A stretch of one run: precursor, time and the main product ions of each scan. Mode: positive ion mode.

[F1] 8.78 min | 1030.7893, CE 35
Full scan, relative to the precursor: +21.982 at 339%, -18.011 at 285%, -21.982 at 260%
strong (>30%): 603.536 1030.794
medium (5-30%): 713.502 735.375 662.527 601.521 571.723 473.382 547.144 167.799 150.834 110.078 105.066

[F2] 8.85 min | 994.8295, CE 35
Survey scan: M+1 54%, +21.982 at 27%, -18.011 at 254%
strong (>30%): 604.539 602.523 601.518 578.521 927.721 576.506 833.664 696.489 932.782 107.085 366.810 265.143 109.101 356.297 342.308 492.790 121.101 537.825

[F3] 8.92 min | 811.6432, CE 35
strong (>30%): 184.074
medium (5-30%): 578.523 538.419 512.404 95.086 776.652 511.401 529.391 531.405 537.418 125.000 577.521 339.290 654.738
weak (<5%): 314.277 302.833 529.744 121.101

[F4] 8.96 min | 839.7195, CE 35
strong (>30%): 184.074
medium (5-30%): 540.400 566.412 539.396 578.523 604.538 821.671 125.000 839.707 780.604 565.410 503.688
weak (<5%): 617.269 109.101 538.380 208.150 95.086 198.149

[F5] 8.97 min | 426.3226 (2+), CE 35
strong (>30%): 426.321
medium (5-30%): 417.316 173.463 198.968 264.269 180.958 650.556 240.031
weak (<5%): 528.314 133.086 417.818 173.454 216.979 240.153 258.042 184.073 336.623 187.336

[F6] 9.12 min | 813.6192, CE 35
strong (>30%): 184.074
medium (5-30%): 125.000
weak (<5%): 813.624

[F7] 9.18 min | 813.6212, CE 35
strong (>30%): 184.074
medium (5-30%): 813.621 125.000
weak (<5%): 531.367

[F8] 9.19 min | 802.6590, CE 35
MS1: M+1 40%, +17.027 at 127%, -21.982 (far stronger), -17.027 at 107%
strong (>30%): 184.074 503.375
medium (5-30%): 185.077 603.536 339.290 165.091 125.000
weak (<5%): 123.081 239.128 393.302 505.391 95.086 121.065

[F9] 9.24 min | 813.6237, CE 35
strong (>30%): 184.074 813.621
medium (5-30%): 125.000
weak (<5%): 89.060 531.367 133.086

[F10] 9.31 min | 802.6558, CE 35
strong (>30%): 184.074
medium (5-30%): 185.077 503.376 125.000

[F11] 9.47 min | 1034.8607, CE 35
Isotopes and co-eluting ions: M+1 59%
strong (>30%): 602.524 601.521 772.620 614.489 339.412 428.830 331.167 227.081
medium (5-30%): 173.096 186.135 146.101 127.893 121.913

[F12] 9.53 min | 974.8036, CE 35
strong (>30%): 264.269 632.635
medium (5-30%): 956.742 282.280 614.625 252.269
weak (<5%): 603.536 629.479 368.390 602.625

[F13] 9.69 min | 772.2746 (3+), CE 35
strong (>30%): 239.095 221.085 369.123 225.043 299.062 295.104 173.460
medium (5-30%): 167.056 227.022 755.588 281.052 313.114 355.071
weak (<5%): 285.010 223.064 443.141 772.273 579.535

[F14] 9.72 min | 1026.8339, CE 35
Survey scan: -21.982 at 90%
strong (>30%): 111.092 958.782 254.905 603.531 331.033 344.084 281.808 274.903 112.059
medium (5-30%): 121.075 115.123 104.092 116.107

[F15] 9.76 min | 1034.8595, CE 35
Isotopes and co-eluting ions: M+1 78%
strong (>30%): 601.521 771.615 603.536 577.521 613.481 641.517 605.547 596.759 974.693 841.869 565.563 135.117 581.666 191.104 133.086 201.892 109.101 141.153

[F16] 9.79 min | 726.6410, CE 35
strong (>30%): 89.060 369.356 133.087 177.114
medium (5-30%): 87.045 85.102 221.140 726.647 117.092 147.118 134.090 135.118 90.064 283.177 326.352 453.359 131.071 248.980

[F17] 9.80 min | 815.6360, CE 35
strong (>30%): 184.074
medium (5-30%): 815.642 125.000
weak (<5%): 533.423 559.438

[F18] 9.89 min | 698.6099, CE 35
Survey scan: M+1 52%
strong (>30%): 369.356
medium (5-30%): 147.118 161.134 135.118 95.086 109.102 537.530 81.071 175.150 243.213 149.134
weak (<5%): 121.102 133.102 83.086 119.086 107.086 259.245 123.118

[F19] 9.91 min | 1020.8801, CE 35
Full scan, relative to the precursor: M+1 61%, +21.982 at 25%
strong (>30%): 615.499 493.390 603.536 533.422 773.631
medium (5-30%): 277.217 491.374 1020.890 605.550 675.556 938.610 633.230 265.252 109.101 280.103 238.157 119.868

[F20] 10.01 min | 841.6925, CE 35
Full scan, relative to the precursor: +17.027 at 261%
strong (>30%): 841.690
medium (5-30%): 184.074 585.451 109.101
weak (<5%): 219.175 421.855 776.293 549.487 548.477 376.335 467.375 95.086 214.937 613.481 405.358 537.652 89.060 319.225

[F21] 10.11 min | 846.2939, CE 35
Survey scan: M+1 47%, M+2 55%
strong (>30%): 239.096 225.043 221.085 299.063 295.104 369.124
medium (5-30%): 167.056 149.045 227.023 281.052 547.437 285.011 550.495 91.057 573.454 355.071 283.032 313.114

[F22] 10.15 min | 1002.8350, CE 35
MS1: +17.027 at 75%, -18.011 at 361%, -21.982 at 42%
strong (>30%): 605.551 264.269 345.242 234.187 145.101 364.805 172.791 173.988 199.102 139.155 116.107 111.092 104.933
medium (5-30%): 102.994

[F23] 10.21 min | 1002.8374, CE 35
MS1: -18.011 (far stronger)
strong (>30%): 914.714 387.830 411.979 969.136 428.798 605.551 392.944 362.804 198.045 228.832 144.072 151.194 107.050 105.070 102.963

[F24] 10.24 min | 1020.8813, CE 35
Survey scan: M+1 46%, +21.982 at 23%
strong (>30%): 603.536 493.389 615.499 533.421 521.421
medium (5-30%): 491.374 466.932 874.863 199.107 109.101 157.189 381.313 279.704 177.940 127.162

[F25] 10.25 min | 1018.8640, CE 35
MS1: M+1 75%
strong (>30%): 603.535 641.511 577.520 605.550 629.553 604.539 792.926 109.101 465.423 507.716 613.483 563.543 275.754 552.255 375.822 181.835 282.923 378.329

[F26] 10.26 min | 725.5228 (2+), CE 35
strong (>30%): 173.463 133.086 177.112
medium (5-30%): 221.139 173.454 341.342 175.097 828.511 717.510 725.521 753.456 1124.826 445.368 924.131 283.178 766.923 976.416 170.919

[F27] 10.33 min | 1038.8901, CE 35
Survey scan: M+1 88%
strong (>30%): 617.512 133.086 913.627 605.550 790.186 559.325 111.092 223.074 110.014 108.040 120.867

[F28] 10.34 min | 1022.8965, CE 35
strong (>30%): 605.550 548.197 126.055 132.079 136.889 134.058 153.090 151.148 148.957

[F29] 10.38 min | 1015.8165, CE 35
strong (>30%): 1015.816 927.728
medium (5-30%): 939.765 799.648 359.295 570.373 211.195 391.785 321.745 280.094 341.937 416.171 307.698 441.784
weak (<5%): 162.036 100.112 118.022

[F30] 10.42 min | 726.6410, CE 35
strong (>30%): 89.060 369.355 133.087
medium (5-30%): 177.113 565.561 147.118 161.134 627.861 117.092 376.938 535.077 247.949

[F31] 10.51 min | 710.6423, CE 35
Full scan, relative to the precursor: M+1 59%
strong (>30%): 369.356
medium (5-30%): 549.493 437.367 411.352 465.399 439.383 493.431 95.086 109.102 161.134 135.118 147.118 81.070 521.461
weak (<5%): 175.149 121.102 123.118 83.086

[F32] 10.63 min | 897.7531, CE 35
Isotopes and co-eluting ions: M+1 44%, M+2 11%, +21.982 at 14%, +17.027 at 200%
strong (>30%): 615.499 897.744
medium (5-30%): 277.216 603.535 351.254 179.143 95.085 339.290
weak (<5%): 295.227 121.101 161.132 135.117 93.070 151.112 641.505 107.085 617.512 109.101

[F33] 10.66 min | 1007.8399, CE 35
strong (>30%): 111.092
medium (5-30%): 922.753 576.508 604.537
weak (<5%): 823.642 327.229 576.558 603.828 935.210 284.239 905.935 912.773 767.515 386.946 560.607 316.975 258.726 154.123

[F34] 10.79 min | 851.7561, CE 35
strong (>30%): 578.483 536.477 810.829 507.710 340.118 306.001 221.155 138.163 95.086 171.835 129.067 110.145

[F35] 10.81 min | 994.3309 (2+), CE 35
strong (>30%): 173.463 225.043 221.085 239.095 299.063 369.123 295.104
medium (5-30%): 173.454 976.724 603.534 167.056 281.053 227.022 1921.134 1809.534 752.587 1029.655 931.760

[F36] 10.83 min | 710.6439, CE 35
strong (>30%): 665.469 497.277 89.060 383.333 609.405 440.209 133.087 306.059 369.355 105.898

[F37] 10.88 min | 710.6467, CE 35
strong (>30%): 665.467 369.355 497.280 89.060 496.273 609.400 133.087 553.340
medium (5-30%): 441.213 129.104 484.264 580.847 131.870

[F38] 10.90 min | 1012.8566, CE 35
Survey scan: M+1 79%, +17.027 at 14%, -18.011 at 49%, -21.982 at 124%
strong (>30%): 605.544 266.336 247.825 327.748 738.934 210.175 493.873 158.891 108.051 111.092 121.021

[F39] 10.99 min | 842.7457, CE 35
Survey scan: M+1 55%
strong (>30%): 467.375 551.505
medium (5-30%): 109.101 509.421 439.343
weak (<5%): 155.107 239.237 95.085 495.405 119.086

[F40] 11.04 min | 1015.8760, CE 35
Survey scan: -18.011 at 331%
strong (>30%): 499.232 336.377 966.063 669.667 208.830 182.232 126.013

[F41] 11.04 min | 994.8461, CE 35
strong (>30%): 603.538 483.487 605.557 569.463 926.779 206.049 721.504 458.098 702.783 645.722 109.890 126.990 111.935 101.984

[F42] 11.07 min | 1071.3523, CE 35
strong (>30%): 239.095 225.043 300.063 370.124
medium (5-30%): 240.096 898.976 363.329 149.045 1020.762 167.056 227.040 547.438 488.808 190.926 398.669 475.161 241.094 184.786

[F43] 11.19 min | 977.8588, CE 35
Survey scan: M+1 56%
strong (>30%): 921.752 697.538 272.105 649.748 438.172 449.404
medium (5-30%): 377.268 137.837 112.863

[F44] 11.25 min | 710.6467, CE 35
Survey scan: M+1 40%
strong (>30%): 665.465 369.356 497.277 496.273 609.402 89.060 553.341 133.087 441.215 692.699
medium (5-30%): 384.149 373.357 710.652 281.852 608.402 307.956 606.077 91.980

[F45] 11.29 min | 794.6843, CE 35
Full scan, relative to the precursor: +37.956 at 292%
strong (>30%): 493.389 526.603 356.701 481.276 389.861 233.258 156.936 135.052 102.937 116.077 107.984 87.120

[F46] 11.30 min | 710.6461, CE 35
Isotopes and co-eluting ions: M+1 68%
strong (>30%): 665.465 496.273 89.060 609.403 553.344 369.354 133.087 590.069 172.078 184.812 539.894 406.653 625.679 254.020 483.504

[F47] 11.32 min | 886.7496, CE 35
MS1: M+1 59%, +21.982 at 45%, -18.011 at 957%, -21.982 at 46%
strong (>30%): 615.499 589.481 551.501 577.520 628.054 221.823 279.307 362.826 362.178 237.039 155.888 96.899 116.101 95.085
medium (5-30%): 94.914 102.954

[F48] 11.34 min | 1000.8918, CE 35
strong (>30%): 921.293 457.756 737.009 370.808 853.584 296.104 118.023

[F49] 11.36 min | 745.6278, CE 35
strong (>30%): 745.631 700.603 688.763 491.594 619.289 133.086 89.060
medium (5-30%): 247.730 264.835 252.268 291.073 230.183 161.877 106.870 97.046

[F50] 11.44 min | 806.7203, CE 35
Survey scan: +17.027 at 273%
strong (>30%): 423.010 549.475 137.060 487.410 296.792 494.533 270.817 175.119 162.173 184.132 89.060 132.993 133.086 115.019 106.063 103.856 91.054

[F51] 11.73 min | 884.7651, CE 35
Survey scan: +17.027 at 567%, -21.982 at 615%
strong (>30%): 551.504 587.506 628.423 833.876 467.703 95.086 706.549 284.042 222.247 119.085 105.941 109.101 100.943

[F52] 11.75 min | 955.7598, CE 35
strong (>30%): 480.716 797.626 769.634 478.504 451.898 317.228 259.001 415.188 349.094 196.902 116.070 136.027 145.960 109.928 114.108

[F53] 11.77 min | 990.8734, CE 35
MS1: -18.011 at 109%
strong (>30%): 926.332 754.894 985.201 393.739 501.086 496.262 489.408 128.933 342.124 152.117 110.875 111.092

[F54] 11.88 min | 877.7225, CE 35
strong (>30%): 877.719
medium (5-30%): 578.527 719.739 797.326 303.105 395.031 326.698 280.698 469.328 384.255
weak (<5%): 184.831 188.049 132.154

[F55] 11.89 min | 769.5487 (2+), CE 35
strong (>30%): 524.477 496.446 495.442 523.473
medium (5-30%): 133.086 552.508 177.112 173.464 221.139 551.504 147.362 341.342 147.352
weak (<5%): 769.538 173.454 467.409 175.096 211.206

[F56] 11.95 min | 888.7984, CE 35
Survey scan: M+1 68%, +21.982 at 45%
strong (>30%): 615.498 277.216 589.485 455.304 453.369 133.086 756.873 348.786 111.092 97.101 159.854 111.897
medium (5-30%): 119.162 142.167

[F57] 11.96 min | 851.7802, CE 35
strong (>30%): 547.473 571.471 569.454 575.503 597.486 549.487 623.504 95.085 595.471 601.521 121.101 578.510
medium (5-30%): 573.490 551.484

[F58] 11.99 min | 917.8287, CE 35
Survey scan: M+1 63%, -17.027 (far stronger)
strong (>30%): 115.123 406.762 804.982 381.052 291.348 412.413 168.952
medium (5-30%): 160.912 127.957 116.966 113.990 100.033

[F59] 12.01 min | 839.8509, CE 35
strong (>30%): 173.463 147.354 147.363
medium (5-30%): 147.343 147.373 272.637 264.352 229.276 358.349 147.333 206.654 144.235 158.411 147.316 151.327 112.314

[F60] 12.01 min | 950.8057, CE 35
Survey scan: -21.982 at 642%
strong (>30%): 122.081 643.149 602.521 623.509 735.736 526.122 465.795 144.828 454.306 154.866 133.865 154.926

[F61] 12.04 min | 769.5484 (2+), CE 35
strong (>30%): 133.086 173.463 496.446 177.112 524.477
medium (5-30%): 221.139 495.442 552.508 199.125 341.343 229.652 523.473 769.550 1004.620 1256.902 761.536 385.369 173.454

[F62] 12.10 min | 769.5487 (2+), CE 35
strong (>30%): 133.086 173.465 177.112 173.455 221.139
medium (5-30%): 761.534 199.125 769.545 761.036 341.343 524.476 385.368 943.566 496.447 353.217 960.601 1169.845 131.070

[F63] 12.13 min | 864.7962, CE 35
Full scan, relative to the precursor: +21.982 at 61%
strong (>30%): 133.086 177.112 476.053 713.168 354.854 597.985 467.997 381.022 393.484 563.496 424.193 176.110 156.987 160.872 148.142 161.048 127.156 95.033

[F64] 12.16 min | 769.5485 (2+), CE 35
strong (>30%): 133.086 173.465 173.455 177.112 769.548
medium (5-30%): 221.139 199.126 341.343 761.540 921.293 1163.274 1132.746 647.932 976.375 916.560 761.038 676.866 960.610

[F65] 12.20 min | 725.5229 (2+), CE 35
strong (>30%): 133.086 173.457 177.112 147.354
medium (5-30%): 147.365 221.139 147.375 199.126 1169.857 147.346 147.385 1098.157 859.191 521.609 624.009 443.219 736.550 434.193

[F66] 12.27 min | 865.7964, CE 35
strong (>30%): 623.501 583.471 563.505 585.487 95.085 601.519 609.484 133.086 561.488 109.101 597.485 611.507
medium (5-30%): 587.503

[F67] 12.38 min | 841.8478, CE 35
strong (>30%): 549.209 724.018 417.104 643.262 133.086 237.895 181.006 160.836 89.060 105.984

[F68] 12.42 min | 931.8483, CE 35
strong (>30%): 100.112 133.086 582.972 425.169 522.319 223.005 187.925 258.148 156.857 185.846 134.872 113.921 105.859 105.865 99.918 105.107

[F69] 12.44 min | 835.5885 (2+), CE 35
strong (>30%): 173.460 147.356
medium (5-30%): 177.112 147.366 147.377 827.582 837.094 1477.004 147.346 395.821 713.292 902.179 1134.962 221.139 334.423 234.367 340.310 222.389

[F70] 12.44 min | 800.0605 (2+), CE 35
strong (>30%): 525.479 526.483 173.463 524.477 133.086 553.511 554.514 800.059 177.112
medium (5-30%): 552.508 221.139 523.474 313.311 265.165 1272.902 717.241 352.131 380.897

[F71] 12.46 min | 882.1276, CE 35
strong (>30%): 97.974 625.509 624.508 599.497 598.491 97.971 95.086 579.525 576.507 601.512 578.527 603.525 537.459 440.939 577.517
medium (5-30%): 242.120 458.004

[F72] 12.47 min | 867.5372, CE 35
strong (>30%): 667.222 723.239 196.058 739.797 285.872 285.995 133.087 113.112 91.066 114.096

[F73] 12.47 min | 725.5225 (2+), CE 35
strong (>30%): 133.086 177.112 173.465 173.455
medium (5-30%): 221.139 725.520 341.343 385.369 243.152 199.126 960.596 1169.847 283.176 370.356 1124.822 1212.877 1080.800 526.554

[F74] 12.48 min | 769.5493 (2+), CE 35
strong (>30%): 133.086 173.458 177.112 221.139
medium (5-30%): 341.343 769.545 173.467 385.369 761.534 283.175 1124.833 1256.913 1300.927 353.218 265.165 1257.907 1344.963 1048.642

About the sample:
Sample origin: Homo sapiens
Acquired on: Obitrap ID-X Tribrid
Run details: decomposition stage: Fresh; material: tibial bone; time: 2-10 days (fresh, pre-placement); method: reversed-phase C18, positive ESI, lipidomics; clinical group: deceased body donor
Title: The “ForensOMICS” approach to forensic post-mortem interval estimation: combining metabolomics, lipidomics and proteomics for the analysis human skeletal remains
